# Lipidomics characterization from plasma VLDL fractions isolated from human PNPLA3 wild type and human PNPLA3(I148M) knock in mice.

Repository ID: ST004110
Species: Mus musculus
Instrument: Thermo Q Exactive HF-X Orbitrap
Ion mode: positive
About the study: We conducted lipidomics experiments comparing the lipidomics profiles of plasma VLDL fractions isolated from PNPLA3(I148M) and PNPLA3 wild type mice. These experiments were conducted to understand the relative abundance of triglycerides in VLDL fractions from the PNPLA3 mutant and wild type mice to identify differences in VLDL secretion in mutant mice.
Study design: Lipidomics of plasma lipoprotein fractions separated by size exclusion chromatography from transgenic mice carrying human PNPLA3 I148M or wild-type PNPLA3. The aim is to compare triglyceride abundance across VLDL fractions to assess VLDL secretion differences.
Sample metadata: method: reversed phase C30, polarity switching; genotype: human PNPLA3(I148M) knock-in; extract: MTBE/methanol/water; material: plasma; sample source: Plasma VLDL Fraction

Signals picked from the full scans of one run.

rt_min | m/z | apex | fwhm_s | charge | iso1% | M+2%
1.12 | 241.1046 | 1.9e5 | 8 | - | - | -
1.12 | 251.1253 | 1.8e5 | 15 | - | - | -
1.14 | 331.2085 | 3.9e5 | 10 | - | - | -
1.14 | 265.1410 | 2.6e5 | 11 | - | - | -
1.14 | 222.1466 | 1.7e5 | 9 | - | - | -
1.14 | 287.1465 | 1.4e5 | 13 | - | - | -
1.14 | 415.1687 | 1.1e5 | 7 | - | - | -
1.15 | 243.1564 | 2.6e5 | 12 | - | - | -
1.15 | 266.1726 | 2.4e5 | 11 | - | - | -
1.15 | 301.1621 | 2.2e5 | 11 | - | - | -
1.15 | 287.1826 | 2.1e5 | 11 | - | - | -
1.15 | 210.1699 | 2.0e5 | 11 | - | - | -
1.15 | 297.1671 | 1.8e5 | 12 | - | - | -
1.15 | 311.1463 | 1.8e5 | 13 | - | - | -
1.15 | 212.1645 | 1.5e5 | 13 | - | - | -
1.15 | 327.1412 | 1.4e5 | 7 | - | - | -
1.15 | 250.1652 | 1.3e5 | 16 | - | - | -
1.15 | 286.2123 | 1.1e5 | 5 | - | - | -
1.15 | 296.2068 | 1.0e5 | 15 | - | - | -
1.15 | 260.1492 | 1.0e5 | 16 | - | - | -
1.15 | 341.1570 | 9.9e4 | 7 | - | - | -
1.15 | 208.1693 | 9.8e4 | 14 | - | - | -
1.15 | 213.1482 | 9.8e4 | 11 | - | - | -
1.17 | 285.1306 | 3.7e5 | 13 | - | - | -
1.17 | 230.1751 | 3.1e5 | 10 | - | - | -
1.17 | 325.1619 | 1.9e5 | 14 | - | - | -
1.17 | 283.1518 | 1.9e5 | 14 | - | - | -
1.17 | 280.1756 | 1.9e5 | 13 | - | - | -
1.17 | 258.1697 | 1.7e5 | 10 | - | - | -
1.17 | 216.1594 | 1.6e5 | 13 | - | - | -
1.17 | 268.2118 | 1.6e5 | 10 | - | - | -
1.17 | 293.1723 | 1.5e5 | 17 | - | - | -
1.17 | 246.1699 | 1.5e5 | 9 | - | - | -
1.17 | 327.1780 | 1.4e5 | 14 | - | - | -
1.17 | 238.1651 | 1.4e5 | 14 | - | - | -
1.17 | 246.1852 | 1.4e5 | 13 | - | - | -
1.17 | 263.1622 | 1.4e5 | 12 | - | - | -
1.17 | 252.1444 | 1.4e5 | 17 | - | - | -
1.17 | 240.0687 | 1.3e5 | 8 | - | - | -
1.17 | 324.2016 | 1.2e5 | 14 | - | - | -
1.17 | 363.2853 | 1.1e5 | 11 | - | - | -
1.17 | 286.2011 | 1.1e5 | 14 | - | - | -
1.17 | 293.1359 | 1.1e5 | 7 | - | - | -
1.17 | 389.2509 | 1.1e5 | 10 | - | - | -
1.17 | 224.8292 | 1.0e5 | 20 | - | - | -
1.17 | 228.1595 | 9.8e4 | 13 | - | - | -
1.18 | 260.2009 | 3.5e5 | 13 | - | - | -
1.18 | 267.1569 | 2.9e5 | 13 | - | - | -
1.18 | 340.1364 | 2.9e5 | 9 | - | - | -
1.18 | 259.0940 | 2.8e5 | 17 | - | - | -
1.18 | 329.1933 | 2.7e5 | 11 | - | - | -
1.18 | 225.1486 | 2.3e5 | 11 | - | - | -
1.18 | 309.1307 | 2.1e5 | 10 | - | - | -
1.18 | 329.1568 | 1.7e5 | 12 | - | - | -
1.18 | 221.1750 | 1.7e5 | 10 | - | - | -
1.18 | 326.2531 | 1.7e5 | 11 | - | - | -
1.18 | 206.1175 | 1.6e5 | 10 | - | - | -
1.18 | 295.1881 | 1.5e5 | 13 | - | - | -
1.18 | 311.1831 | 1.5e5 | 24 | - | - | -
1.18 | 466.1754 | 1.3e5 | 8 | - | - | -
1.18 | 369.1883 | 1.3e5 | 9 | - | - | -
1.18 | 249.1467 | 1.3e5 | 15 | - | - | -
1.18 | 297.1310 | 1.2e5 | 13 | - | - | -
1.18 | 238.2012 | 1.1e5 | 13 | - | - | -
1.18 | 265.1046 | 9.7e4 | 15 | - | - | -
1.18 | 241.1427 | 9.6e4 | 14 | - | - | -
1.18 | 303.1790 | 9.4e4 | 23 | - | - | -
1.18 | 314.1807 | 9.4e4 | 8 | - | - | -
1.20 | 216.1958 | 4.5e5 | 10 | - | - | -
1.20 | 309.1670 | 4.0e5 | 10 | - | - | -
1.20 | 309.2269 | 3.1e5 | 9 | - | - | -
1.20 | 346.2522 | 2.6e5 | 8 | - | - | -
1.20 | 266.1962 | 2.5e5 | 11 | - | - | -
1.20 | 296.2431 | 2.3e5 | 8 | - | - | -
1.20 | 269.1724 | 2.2e5 | 14 | - | - | -
1.20 | 234.1851 | 2.2e5 | 14 | - | - | -
1.20 | 257.1720 | 2.2e5 | 16 | - | - | -
1.20 | 265.2010 | 2.2e5 | 10 | - | - | -
1.20 | 350.1808 | 2.0e5 | 10 | - | - | -
1.20 | 313.1619 | 1.9e5 | 11 | - | - | -
1.20 | 308.2065 | 1.9e5 | 10 | - | - | -
1.20 | 258.2063 | 1.8e5 | 11 | - | - | -
1.20 | 324.2379 | 1.8e5 | 12 | - | - | -
1.20 | 256.1541 | 1.8e5 | 13 | - | - | -
1.20 | 368.2642 | 1.8e5 | 11 | - | - | -
1.20 | 575.2307 | 1.8e5 | 7 | - | - | -
1.20 | 292.2117 | 1.6e5 | 10 | - | - | -
1.20 | 302.1958 | 1.5e5 | 16 | - | - | -
1.20 | 373.2198 | 1.5e5 | 9 | - | - | -
1.20 | 202.1437 | 1.5e5 | 17 | - | - | -
1.20 | 242.1750 | 1.4e5 | 15 | - | - | -
1.20 | 206.1539 | 1.4e5 | 20 | - | - | -
1.20 | 249.1698 | 1.4e5 | 14 | - | - | -
1.20 | 279.1572 | 1.3e5 | 14 | - | - | -
1.20 | 288.2170 | 1.3e5 | 14 | - | - | -
1.20 | 307.1514 | 1.3e5 | 15 | - | - | -
1.20 | 282.2274 | 1.3e5 | 12 | - | - | -
1.20 | 351.1777 | 1.2e5 | 11 | - | - | -
1.20 | 267.1201 | 1.2e5 | 14 | - | - | -
1.20 | 228.2322 | 1.2e5 | 14 | - | - | -
1.20 | 237.1481 | 1.2e5 | 10 | - | - | -
1.20 | 265.1778 | 1.1e5 | 16 | - | - | -
1.20 | 307.1881 | 1.1e5 | 22 | - | - | -
1.20 | 353.1935 | 1.1e5 | 13 | - | - | -
1.20 | 292.1753 | 1.0e5 | 11 | - | - | -
1.20 | 383.1675 | 1.0e5 | 5 | - | - | -
1.20 | 367.1726 | 1.0e5 | 12 | - | - | -
1.20 | 291.1568 | 1.0e5 | 12 | - | - | -
1.21 | 244.1907 | 4.8e5 | 11 | - | - | -
1.21 | 365.1919 | 4.7e5 | 9 | 1 | 17 | -
1.21 | 232.1543 | 4.3e5 | 10 | - | - | -
1.21 | 252.2168 | 4.2e5 | 9 | - | - | -
1.21 | 236.1623 | 3.9e5 | 10 | - | - | -
1.21 | 285.1670 | 3.2e5 | 14 | - | - | -
1.21 | 280.2119 | 3.0e5 | 12 | - | - | -
1.21 | 279.2171 | 2.6e5 | 12 | - | - | -
1.21 | 281.1731 | 2.3e5 | 13 | - | - | -
1.21 | 251.1640 | 2.3e5 | 11 | - | - | -
1.21 | 336.2015 | 1.9e5 | 11 | - | - | -
1.21 | 232.1907 | 1.8e5 | 13 | - | - | -
1.21 | 384.2956 | 1.8e5 | 8 | - | - | -
1.21 | 321.1660 | 1.8e5 | 12 | - | - | -
1.21 | 227.1642 | 1.7e5 | 9 | - | - | -
1.21 | 204.1748 | 1.7e5 | 16 | - | - | -
1.21 | 210.1278 | 1.6e5 | 6 | - | - | -
1.21 | 260.1856 | 1.5e5 | 14 | - | - | -
1.21 | 290.1961 | 1.5e5 | 11 | - | - | -
1.21 | 256.0460 | 1.4e5 | 7 | - | - | -
1.21 | 337.1973 | 1.4e5 | 10 | - | - | -
1.21 | 299.0901 | 1.3e5 | 10 | - | - | -
1.21 | 220.1697 | 1.3e5 | 11 | - | - | -
1.21 | 338.2172 | 1.2e5 | 13 | - | - | -
1.21 | 272.2219 | 1.2e5 | 15 | - | - | -
1.21 | 238.1782 | 1.2e5 | 9 | - | - | -
1.21 | 274.2162 | 1.2e5 | 7 | - | - | -
1.21 | 347.2558 | 1.1e5 | 10 | - | - | -
1.21 | 362.2172 | 1.1e5 | 7 | - | - | -
1.21 | 274.1800 | 9.9e4 | 10 | - | - | -
1.21 | 442.3370 | 9.9e4 | 6 | - | - | -
1.21 | 218.1904 | 9.7e4 | 26 | - | - | -
1.23 | 293.1087 | 1.9e5 | 9 | - | - | -
1.23 | 318.1908 | 1.9e5 | 11 | - | - | -
1.23 | 306.2903 | 1.9e5 | 12 | - | - | -
1.23 | 304.1753 | 1.8e5 | 11 | - | - | -
1.23 | 223.1693 | 1.6e5 | 10 | - | - | -
1.23 | 237.1849 | 1.5e5 | 19 | - | - | -
1.23 | 272.1853 | 1.2e5 | 17 | - | - | -
1.23 | 302.2329 | 1.2e5 | 22 | - | - | -
1.23 | 286.2375 | 1.2e5 | 15 | - | - | -
1.23 | 288.1956 | 1.2e5 | 13 | - | - | -
1.23 | 253.1788 | 1.2e5 | 19 | - | - | -
1.23 | 297.2041 | 1.1e5 | 14 | - | - | -
1.23 | 283.1885 | 1.1e5 | 18 | - | - | -
1.23 | 239.1638 | 1.0e5 | 13 | - | - | -
1.24 | 244.2269 | 2.2e5 | 16 | - | - | -
1.24 | 235.1904 | 1.8e5 | 10 | - | - | -
1.24 | 284.1854 | 1.5e5 | 11 | - | - | -
1.24 | 271.2265 | 1.1e5 | 13 | - | - | -
1.24 | 211.1691 | 1.0e5 | 14 | - | - | -
1.26 | 359.9538 | 2.8e5 | 9 | - | - | -
1.26 | 241.1794 | 1.1e5 | 16 | - | - | -
1.27 | 306.1910 | 1.4e5 | 11 | - | - | -
1.27 | 378.2123 | 1.3e5 | 15 | - | - | -
1.27 | 255.1952 | 1.2e5 | 21 | - | - | -
1.27 | 318.2275 | 1.1e5 | 15 | - | - | -
1.27 | 304.2118 | 1.1e5 | 12 | - | - | -
1.27 | 320.2067 | 9.7e4 | 17 | - | - | -
1.30 | 312.1797 | 1.3e5 | 15 | - | - | -
1.32 | 340.2113 | 1.6e5 | 12 | - | - | -
1.32 | 313.1982 | 1.5e5 | 21 | - | - | -
1.32 | 310.2354 | 1.5e5 | 10 | - | - | -
1.32 | 345.0472 | 1.0e5 | 353 | - | - | -
1.33 | 294.2275 | 3.6e5 | 14 | - | - | -
1.33 | 393.2859 | 3.5e5 | 10 | - | - | -
1.33 | 277.1428 | 3.0e5 | 13 | - | - | -
1.33 | 376.2591 | 2.5e5 | 9 | - | - | -
1.33 | 295.1533 | 2.3e5 | 11 | - | - | -
1.33 | 343.2090 | 2.2e5 | 13 | - | - | -
1.33 | 242.2114 | 1.3e5 | 13 | - | - | -
1.33 | 436.3169 | 1.2e5 | 10 | - | - | -
1.35 | 338.2535 | 4.3e5 | 11 | 1 | 21 | -
1.36 | 277.2011 | 1.7e5 | 13 | - | - | -
1.36 | 285.2049 | 9.6e4 | 15 | - | - | -
1.38 | 321.2271 | 1.3e5 | 11 | - | - | -
1.38 | 294.2638 | 1.2e5 | 7 | - | - | -
1.38 | 375.3581 | 1.2e5 | 9 | - | - | -
1.39 | 271.0027 | 2.7e5 | 7 | - | - | -
1.39 | 260.2220 | 1.5e5 | 9 | - | - | -
1.39 | 316.2270 | 1.3e5 | 5 | - | - | -
1.39 | 308.2430 | 1.2e5 | 22 | - | - | -
1.42 | 403.1864 | 1.6e5 | 9 | - | - | -
1.42 | 401.3738 | 1.2e5 | 10 | - | - | -
1.42 | 453.1635 | 9.5e4 | 9 | - | - | -
1.44 | 353.0784 | 3.7e5 | 9 | 1 | 18 | -
1.44 | 651.2206 | 1.3e5 | 6 | - | - | -
1.45 | 263.2005 | 3.0e5 | 9 | - | - | -
1.45 | 326.2688 | 1.0e5 | 11 | - | - | -
1.47 | 298.2376 | 2.4e5 | 9 | 1 | 19 | -
1.47 | 260.2010 | 1.4e5 | 7 | - | - | -
1.47 | 303.1936 | 1.3e5 | 12 | - | - | -
